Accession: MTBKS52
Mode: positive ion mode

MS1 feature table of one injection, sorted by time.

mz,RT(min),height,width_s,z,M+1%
706.506,17.11,1.7e1,3,-,-
413.279,17.12,4.3e1,9,-,-
684.233,17.12,2.8e1,5,-,-
419.325,17.12,2.8e1,5,-,-
601.562,17.12,2.5e1,9,-,-
748.539,17.12,2.3e1,5,-,-
217.117,17.12,2.2e1,4,-,-
699.641,17.12,1.7e1,7,-,-
573.519,17.12,1.6e1,5,-,-
550.538,17.12,5.8e1,7,-,-
610.622,17.12,5.1e1,9,-,-
646.642,17.12,5.0e1,5,-,-
635.625,17.12,4.4e1,7,-,-
593.588,17.12,4.3e1,5,-,-
551.539,17.12,3.4e1,9,-,-
670.634,17.12,2.8e1,10,-,-
686.211,17.12,2.3e1,7,-,-
627.564,17.12,2.2e1,4,-,-
559.517,17.12,2.1e1,4,-,-
683.636,17.12,1.9e1,8,-,-
575.416,17.12,1.7e1,9,-,-
470.477,17.12,1.4e1,5,-,-
731.520,17.12,1.2e1,5,-,-
650.659,17.13,5.9e1,4,-,-
538.543,17.13,5.6e1,4,-,-
688.676,17.13,4.4e1,5,-,-
149.033,17.13,1.3e1,5,-,-
648.643,17.14,5.5e1,5,-,-
646.634,17.14,5.1e1,9,-,-
554.576,17.14,4.6e1,8,-,-
591.563,17.14,4.2e1,8,-,-
589.545,17.14,3.4e1,8,-,-
510.502,17.14,3.1e1,10,-,-
575.540,17.14,2.3e1,9,-,-
534.506,17.15,3.2e1,9,-,-
597.610,17.15,3.0e1,5,-,-
560.515,17.15,2.6e1,4,-,-
698.233,17.15,1.8e1,5,-,-
582.603,17.16,5.3e1,17,-,-
660.642,17.16,5.1e1,5,-,-
680.690,17.16,3.2e1,3,-,-
520.496,17.16,2.7e1,4,-,-
508.489,17.16,2.7e1,6,-,-
673.638,17.16,2.4e1,6,-,-
170.107,17.16,1.3e1,4,-,-
633.619,17.17,4.6e1,5,-,-
182.199,17.17,4.2e1,18,-,-
613.552,17.17,2.8e1,5,-,-
526.435,17.17,2.2e1,4,-,-
514.536,17.17,1.8e1,3,-,-
725.641,17.17,1.6e1,4,-,-
699.237,17.17,1.4e1,4,-,-
527.430,17.17,1.4e1,2,-,-
476.426,17.17,1.3e1,4,-,-
498.505,17.17,2.5e1,6,-,-
657.609,17.17,2.5e1,7,-,-
217.113,17.17,2.3e1,4,-,-
149.936,17.17,1.2e1,4,-,-
638.660,17.18,5.1e1,5,-,-
553.553,17.18,3.4e1,6,-,-
684.648,17.18,2.6e1,8,-,-
584.624,17.18,2.5e1,4,-,-
727.697,17.18,9.6e0,5,-,-
564.554,17.19,5.5e1,19,-,-
644.611,17.19,4.8e1,5,-,-
273.173,17.19,4.2e1,13,-,-
624.652,17.20,5.7e1,5,-,-
591.573,17.20,4.6e1,5,-,-
146.987,17.20,4.5e1,17,-,-
563.523,17.20,3.3e1,4,-,-
669.635,17.20,2.8e1,6,-,-
523.508,17.20,2.4e1,3,-,-
568.584,17.21,5.6e1,12,-,-
676.675,17.21,4.9e1,13,1,56
577.561,17.21,3.8e1,18,-,-
724.664,17.21,1.8e1,6,-,-
552.552,17.22,5.6e1,11,-,-
632.616,17.22,5.3e1,4,-,-
616.589,17.22,5.1e1,8,-,-
607.595,17.22,4.7e1,6,-,-
706.693,17.22,4.1e1,6,-,-
679.693,17.22,2.4e1,5,-,-
265.977,17.22,2.0e1,5,-,-
511.511,17.22,1.8e1,4,-,-
637.646,17.23,5.2e1,6,-,-
624.640,17.23,5.1e1,8,-,-
577.546,17.23,3.5e1,6,-,-
413.281,17.23,3.3e1,6,-,-
561.525,17.23,2.5e1,5,-,-
421.344,17.23,2.0e1,3,-,-
394.349,17.23,1.0e1,3,-,-
630.603,17.23,5.1e1,8,-,-
658.627,17.23,4.6e1,5,-,-
672.648,17.23,3.9e1,6,-,-
524.531,17.23,3.5e1,4,-,-
702.687,17.23,3.2e1,4,-,-
304.982,17.23,1.6e1,4,-,-
493.457,17.23,1.4e1,2,-,-
638.656,17.24,4.4e1,4,-,-
603.571,17.24,4.3e1,3,-,-
551.536,17.24,3.3e1,11,-,-
656.623,17.24,3.3e1,8,-,-
587.528,17.24,3.1e1,5,-,-
661.669,17.24,2.4e1,3,-,-
555.577,17.24,2.4e1,6,-,-
498.516,17.24,2.3e1,4,-,-
158.970,17.24,2.1e1,8,-,-
497.498,17.24,1.4e1,7,-,-
536.523,17.25,4.7e1,7,-,-
273.180,17.25,4.4e1,4,-,-
182.195,17.25,3.8e1,6,-,-
701.662,17.25,3.2e1,5,-,-
589.549,17.25,3.2e1,3,-,-
541.548,17.25,2.1e1,4,-,-
461.375,17.25,1.1e1,5,-,-
595.600,17.26,4.9e1,10,-,-
645.604,17.26,4.2e1,11,-,-
570.564,17.26,2.8e1,4,-,-
494.470,17.26,2.5e1,5,-,-
630.593,17.27,5.4e1,17,-,-
631.597,17.27,4.3e1,9,-,-
692.724,17.27,3.3e1,4,-,-
355.296,17.27,2.7e1,7,-,-
697.642,17.27,1.6e1,5,-,-
569.483,17.27,1.5e1,3,-,-
743.689,17.27,1.5e1,4,-,-
467.442,17.27,1.0e1,4,-,-
660.647,17.28,4.9e1,12,-,-
604.592,17.28,4.7e1,5,-,-
633.622,17.28,4.3e1,4,-,-
526.541,17.28,3.9e1,7,-,-
684.637,17.28,3.7e1,8,-,-
681.623,17.28,2.7e1,5,-,-
615.562,17.28,2.3e1,4,-,-
575.429,17.28,2.1e1,4,-,-
646.629,17.28,5.9e1,4,-,-
650.654,17.28,5.8e1,8,-,-
548.525,17.28,4.5e1,12,-,-
694.704,17.28,3.6e1,2,-,-
399.313,17.28,3.3e1,7,-,-
665.684,17.28,2.8e1,6,-,-
124.091,17.28,1.4e1,4,-,-
501.416,17.28,9.2e0,12,-,-
554.571,17.29,4.5e1,6,-,-
591.564,17.29,4.2e1,5,-,-
603.566,17.29,4.1e1,10,-,-
670.624,17.29,3.2e1,7,-,-
556.590,17.29,1.5e1,6,-,-
421.351,17.29,1.3e1,3,-,-
729.671,17.29,1.3e1,5,-,-
604.581,17.30,5.8e1,7,-,-
662.656,17.30,5.3e1,4,-,-
538.538,17.30,4.7e1,11,-,-
589.559,17.30,4.7e1,4,-,-
661.648,17.30,3.7e1,6,-,-
510.498,17.30,3.4e1,7,-,-
586.537,17.30,2.5e1,4,-,-
217.118,17.30,2.5e1,6,-,-
525.526,17.30,2.3e1,8,-,-
726.681,17.30,1.5e1,6,-,-
590.568,17.31,5.2e1,5,-,-
609.619,17.31,4.7e1,4,-,-
704.699,17.31,4.1e1,9,-,-
611.632,17.31,3.3e1,5,-,-
689.682,17.31,3.0e1,4,-,-
103.961,17.31,2.3e1,5,-,-
685.655,17.31,2.2e1,10,-,-
111.023,17.31,1.0e1,5,-,-
621.607,17.32,4.7e1,7,-,-
658.640,17.32,4.1e1,5,-,-
522.508,17.32,3.6e1,14,-,-
625.643,17.32,3.4e1,5,-,-
573.524,17.32,3.2e1,10,-,-
546.523,17.32,2.7e1,7,-,-
748.761,17.32,1.9e1,6,-,-
514.544,17.32,1.7e1,4,-,-
414.289,17.32,1.0e1,5,-,-
552.557,17.33,5.2e1,3,-,-
600.558,17.33,2.9e1,7,-,-
535.503,17.33,2.7e1,6,-,-
529.449,17.33,1.8e1,3,-,-
505.437,17.33,1.7e1,10,-,-
527.452,17.33,1.7e1,3,-,-
586.552,17.34,2.9e1,3,-,-
520.492,17.34,2.6e1,6,-,-
598.512,17.34,1.9e1,5,-,-
519.467,17.34,1.7e1,4,-,-
674.669,17.34,5.5e1,10,-,-
129.994,17.34,2.4e1,23,-,-
660.657,17.35,4.6e1,5,-,-
226.964,17.35,3.1e1,4,-,-
508.496,17.35,2.5e1,7,-,-
703.702,17.35,1.9e1,2,-,-
479.441,17.35,1.4e1,6,-,-
556.476,17.35,1.3e1,9,-,-
794.756,17.35,1.0e1,4,-,-
672.647,17.36,4.0e1,4,-,-
509.495,17.36,2.1e1,4,-,-
470.479,17.36,1.1e1,6,-,-
619.610,17.37,4.2e1,7,-,-
